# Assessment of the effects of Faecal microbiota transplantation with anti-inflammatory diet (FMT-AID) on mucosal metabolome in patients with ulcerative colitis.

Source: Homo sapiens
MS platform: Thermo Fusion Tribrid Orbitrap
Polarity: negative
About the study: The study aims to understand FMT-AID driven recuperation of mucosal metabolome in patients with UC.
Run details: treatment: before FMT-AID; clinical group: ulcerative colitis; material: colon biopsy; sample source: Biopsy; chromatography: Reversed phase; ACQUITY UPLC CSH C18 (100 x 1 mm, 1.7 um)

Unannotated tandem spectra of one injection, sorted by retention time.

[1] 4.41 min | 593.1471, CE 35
(384.078, 100)
(382.062, 6)
(265.004, 49)
(237.009, 11)
(221.014, 9)
(218.998, 30)
(216.983, 5)
(175.009, 7)
(126.936, 14)
(82.946, 9)

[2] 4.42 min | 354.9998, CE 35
(204.052, 3)
(149.988, 4)
(145.930, 96)
(114.056, 4)
(101.941, 100)

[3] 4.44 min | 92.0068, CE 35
(76.290, 73)
(62.726, 100)
(61.866, 70)
(59.602, 65)
(58.391, 73)
(52.335, 70)
(50.276, 68)

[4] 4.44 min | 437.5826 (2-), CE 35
(322.044, 5)
(211.001, 10)
(173.535, 5)
(135.050, 4)
(134.047, 100)
(110.036, 20)
(96.969, 11)
(78.959, 22)

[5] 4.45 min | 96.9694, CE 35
(79.957, 81)
(78.959, 100)

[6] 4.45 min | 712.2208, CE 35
(525.642, 32)
(384.078, 100)
(247.874, 29)
(150.003, 39)
(149.996, 55)
(149.987, 69)
(149.979, 66)
(149.971, 56)
(127.867, 33)
(120.937, 29)

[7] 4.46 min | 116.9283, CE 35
(116.928, 83)
(99.925, 100)
(73.029, 8)

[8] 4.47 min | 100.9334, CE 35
(100.933, 100)
(77.657, 52)
(67.387, 64)
(61.960, 45)
(56.282, 46)
(56.155, 46)
(50.366, 44)

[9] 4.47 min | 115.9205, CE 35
(115.920, 89)
(99.925, 100)
(97.931, 10)
(74.024, 16)
(57.011, 7)

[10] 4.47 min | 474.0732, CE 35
(382.060, 14)
(265.005, 100)
(237.009, 26)
(222.793, 12)
(221.014, 27)
(218.999, 41)
(207.885, 13)
(145.931, 13)
(126.936, 26)
(74.914, 11)

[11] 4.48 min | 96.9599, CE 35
(96.960, 100)
(79.957, 46)
(78.959, 49)

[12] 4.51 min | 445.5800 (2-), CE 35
(329.809, 7)
(322.045, 8)
(211.001, 19)
(173.541, 36)
(150.042, 100)
(133.015, 26)
(110.036, 50)
(96.969, 21)
(78.959, 46)
(75.118, 7)

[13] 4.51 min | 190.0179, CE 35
(112.040, 100)
(102.949, 41)
(101.952, 50)
(100.934, 28)

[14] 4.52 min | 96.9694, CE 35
(79.957, 100)
(78.959, 98)

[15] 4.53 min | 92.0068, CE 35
(67.506, 87)
(66.011, 100)
(52.216, 96)

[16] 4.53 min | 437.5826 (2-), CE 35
(322.045, 7)
(211.001, 7)
(192.990, 4)
(173.543, 16)
(173.534, 8)
(135.050, 8)
(134.047, 100)
(110.036, 21)
(96.969, 13)
(78.959, 25)

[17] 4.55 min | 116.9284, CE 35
(116.928, 83)
(99.925, 100)
(73.029, 7)

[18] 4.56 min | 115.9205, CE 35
(115.920, 87)
(99.925, 100)
(98.025, 9)
(97.931, 10)

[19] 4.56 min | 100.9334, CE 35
(90.481, 93)
(75.436, 88)
(72.737, 91)
(63.484, 85)
(61.859, 96)
(61.198, 100)
(57.034, 92)
(55.278, 87)
(54.183, 84)

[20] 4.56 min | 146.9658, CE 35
(102.932, 5)
(61.988, 100)

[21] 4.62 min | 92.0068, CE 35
(88.067, 95)
(80.325, 100)
(77.100, 93)
(66.498, 92)
(63.280, 83)

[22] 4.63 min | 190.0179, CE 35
(150.002, 33)
(149.994, 34)
(149.986, 43)
(149.978, 42)
(149.970, 27)
(112.040, 100)
(102.948, 23)
(101.952, 52)
(100.933, 35)
(58.959, 25)

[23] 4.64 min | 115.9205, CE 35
(115.920, 68)
(99.925, 100)
(97.931, 9)
(86.092, 6)
(72.045, 8)
(50.078, 6)

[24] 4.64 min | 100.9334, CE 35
(100.933, 100)
(76.086, 60)
(72.073, 57)
(57.034, 57)

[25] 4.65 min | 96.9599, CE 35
(96.960, 100)
(79.957, 46)
(78.959, 48)

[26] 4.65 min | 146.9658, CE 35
(102.932, 3)
(61.988, 100)

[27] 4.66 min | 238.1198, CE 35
(194.906, 34)
(179.056, 31)
(154.062, 38)
(116.928, 79)
(110.072, 100)
(106.915, 36)
(82.995, 26)
(61.988, 29)
(59.969, 29)
(55.929, 26)

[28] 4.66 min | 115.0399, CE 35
(97.931, 100)
(88.191, 12)
(69.258, 14)
(55.755, 11)

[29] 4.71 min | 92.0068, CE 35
(80.836, 100)
(74.910, 83)
(64.614, 94)
(63.463, 86)
(57.468, 91)
(56.558, 86)
(55.847, 82)
(50.720, 83)
(50.668, 79)

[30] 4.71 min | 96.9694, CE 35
(79.957, 95)
(78.959, 100)

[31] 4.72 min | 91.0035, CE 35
(87.990, 97)
(82.199, 93)
(58.844, 93)
(55.553, 100)

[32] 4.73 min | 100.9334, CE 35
(100.933, 91)
(98.015, 50)
(85.867, 52)
(83.931, 62)
(57.945, 58)
(57.034, 100)

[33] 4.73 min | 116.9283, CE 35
(116.928, 85)
(99.925, 100)
(73.029, 7)

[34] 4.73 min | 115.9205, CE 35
(115.920, 75)
(99.925, 100)
(97.931, 13)
(74.024, 9)

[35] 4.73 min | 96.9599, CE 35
(96.960, 100)
(79.957, 47)
(78.959, 50)

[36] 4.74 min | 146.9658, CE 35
(102.932, 5)
(61.988, 100)

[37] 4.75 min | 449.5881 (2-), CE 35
(211.001, 6)
(173.542, 5)
(135.050, 5)
(135.044, 3)
(134.047, 100)
(96.969, 8)
(78.959, 14)

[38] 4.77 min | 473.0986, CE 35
(61.988, 100)

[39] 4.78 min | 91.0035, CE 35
(63.340, 86)
(62.495, 100)
(59.950, 84)
(50.708, 91)

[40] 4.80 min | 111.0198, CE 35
(111.020, 100)
(100.211, 19)
(79.957, 24)
(64.676, 19)
(59.215, 21)
(52.233, 18)

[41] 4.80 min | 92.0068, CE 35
(73.106, 100)
(71.527, 91)
(67.597, 87)
(59.539, 97)
(56.748, 90)
(52.368, 85)

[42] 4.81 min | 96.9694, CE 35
(79.957, 93)
(78.959, 100)

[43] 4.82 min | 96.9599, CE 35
(96.960, 100)
(79.957, 39)
(78.959, 46)

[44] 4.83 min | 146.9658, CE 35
(102.932, 4)
(61.988, 100)

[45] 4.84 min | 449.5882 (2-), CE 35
(322.044, 3)
(211.001, 6)
(173.542, 6)
(135.050, 6)
(134.047, 100)
(96.969, 6)
(78.959, 10)

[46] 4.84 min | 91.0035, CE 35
(62.864, 83)
(61.353, 98)
(58.799, 85)
(56.672, 85)
(53.954, 98)
(50.260, 100)
(50.191, 80)

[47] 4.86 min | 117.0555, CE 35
(99.925, 100)
(73.029, 7)

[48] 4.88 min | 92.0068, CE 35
(71.514, 85)
(50.725, 100)

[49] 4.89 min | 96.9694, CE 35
(79.957, 95)
(78.959, 100)

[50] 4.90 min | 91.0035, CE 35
(63.646, 95)
(63.225, 100)
(55.298, 83)

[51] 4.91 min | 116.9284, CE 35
(116.928, 82)
(99.925, 100)
(73.029, 6)

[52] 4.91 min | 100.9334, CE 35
(100.933, 100)
(96.555, 41)
(95.202, 40)
(87.211, 37)
(71.772, 43)
(66.869, 44)
(50.964, 42)

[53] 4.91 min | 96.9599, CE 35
(96.960, 100)
(79.957, 47)
(78.959, 48)

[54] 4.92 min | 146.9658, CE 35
(102.932, 5)
(61.988, 100)

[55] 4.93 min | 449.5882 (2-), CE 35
(740.553, 4)
(520.715, 4)
(322.044, 4)
(208.239, 4)
(173.545, 20)
(173.535, 62)
(134.047, 100)
(96.969, 7)
(96.009, 5)
(78.959, 9)

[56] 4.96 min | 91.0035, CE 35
(77.041, 85)
(64.808, 84)
(62.962, 84)
(61.893, 84)
(57.447, 100)
(51.790, 87)

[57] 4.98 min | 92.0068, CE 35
(71.471, 97)
(64.788, 84)
(64.657, 100)
(63.795, 91)
(57.435, 79)
(56.836, 89)
(55.804, 80)
(54.548, 94)

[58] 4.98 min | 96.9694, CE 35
(79.957, 91)
(78.959, 100)

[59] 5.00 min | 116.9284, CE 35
(116.928, 88)
(99.925, 100)
(73.029, 7)

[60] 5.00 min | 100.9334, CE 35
(100.933, 100)
(93.984, 50)
